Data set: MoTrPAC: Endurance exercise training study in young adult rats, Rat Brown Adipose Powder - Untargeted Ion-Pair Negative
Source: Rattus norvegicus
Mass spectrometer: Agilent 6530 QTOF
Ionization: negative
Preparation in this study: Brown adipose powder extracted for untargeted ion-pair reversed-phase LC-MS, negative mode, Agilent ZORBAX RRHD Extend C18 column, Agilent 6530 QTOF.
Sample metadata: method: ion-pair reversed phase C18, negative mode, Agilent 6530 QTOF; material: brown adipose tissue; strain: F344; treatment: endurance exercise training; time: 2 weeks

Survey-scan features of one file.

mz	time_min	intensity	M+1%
1130.006	14.38	3.3e3	-
560.258	14.38	2.8e3	-
1000.002	14.38	2.7e3	-
994.994	14.38	2.6e3	-
937.996	14.38	2.4e3	-
350.111	14.40	8.4e3	-
572.288	14.40	5.8e3	53
1198.012	14.40	3.4e3	-
1005.997	14.40	3.2e3	76
435.084	14.40	2.9e3	-
520.059	14.40	2.6e3	-
927.992	14.40	2.4e3	75
567.294	14.42	5.6e3	43
440.142	14.42	4.6e3	43
1162.011	14.42	3.8e3	-
1061.998	14.42	3.7e3	-
1182.013	14.42	3.6e3	-
1052.003	14.42	3.6e3	-
1029.998	14.42	3.5e3	-
1054.005	14.42	3.4e3	-
1142.008	14.42	3.4e3	-
981.992	14.42	3.2e3	-
1042.000	14.42	3.1e3	-
1108.998	14.42	2.8e3	-
1001.997	14.42	2.8e3	-
1169.005	14.42	2.8e3	114
984.978	14.42	2.8e3	-
1021.993	14.42	2.7e3	-
919.994	14.42	2.6e3	-
1154.998	14.42	2.4e3	-
503.296	14.43	1.1e4	39
566.289	14.43	4.9e3	-
468.093	14.43	3.9e3	-
1013.998	14.43	3.5e3	-
1140.007	14.43	3.4e3	-
1050.003	14.43	3.1e3	-
1018.273	14.43	2.7e3	-
332.176	14.43	2.7e3	-
1080.993	14.43	2.6e3	-
948.238	14.45	1.1e4	45
520.268	14.45	5.6e3	-
309.141	14.45	5.3e3	28
970.217	14.45	3.6e3	50
1172.010	14.45	3.6e3	-
1178.007	14.45	3.4e3	-
961.993	14.45	3.2e3	-
1012.000	14.45	3.0e3	-
648.312	14.45	3.0e3	-
806.987	14.47	1.3e4	27
891.963	14.47	1.1e4	27
503.361	14.47	9.3e3	30
976.941	14.47	7.9e3	-
617.271	14.47	7.7e3	37
1061.914	14.47	7.4e3	-
872.193	14.47	6.7e3	38
787.219	14.47	6.4e3	42
957.167	14.47	5.9e3	42
983.972	14.47	5.7e3	-
1146.885	14.47	5.6e3	-
702.245	14.47	5.4e3	49
595.289	14.47	5.3e3	37
1042.141	14.47	4.7e3	54
1084.003	14.47	3.7e3	-
1110.007	14.47	3.6e3	-
1078.003	14.47	3.6e3	-
1127.113	14.47	3.6e3	63
1046.002	14.47	3.2e3	-
1076.000	14.47	3.1e3	-
1023.995	14.47	3.1e3	-
1063.998	14.47	3.0e3	-
972.001	14.47	2.7e3	-
365.221	14.47	2.5e3	-
941.991	14.47	2.5e3	-
963.986	14.47	2.5e3	-
389.294	14.48	6.6e3	-
379.141	14.48	4.2e3	-
472.318	14.48	3.8e3	-
1144.008	14.48	3.7e3	-
1184.013	14.48	3.4e3	-
1146.009	14.48	3.2e3	-
1160.007	14.48	3.2e3	-
1120.006	14.48	3.1e3	-
987.996	14.48	3.1e3	-
963.996	14.48	2.9e3	-
1062.965	14.48	2.5e3	-
794.923	14.50	4.8e3	-
494.310	14.50	4.0e3	-
1132.001	14.50	2.8e3	-
999.991	14.52	2.5e3	-
291.186	14.53	4.0e3	-
1044.295	14.55	1.1e4	51
388.231	14.55	8.7e3	22
1066.275	14.55	3.5e3	50
1128.005	14.55	3.3e3	-
1070.003	14.55	3.1e3	-
295.218	14.55	2.5e3	-
564.295	14.57	7.1e3	-
868.033	14.57	3.7e3	-
1068.290	14.57	2.8e3	-
810.572	14.57	2.7e3	-
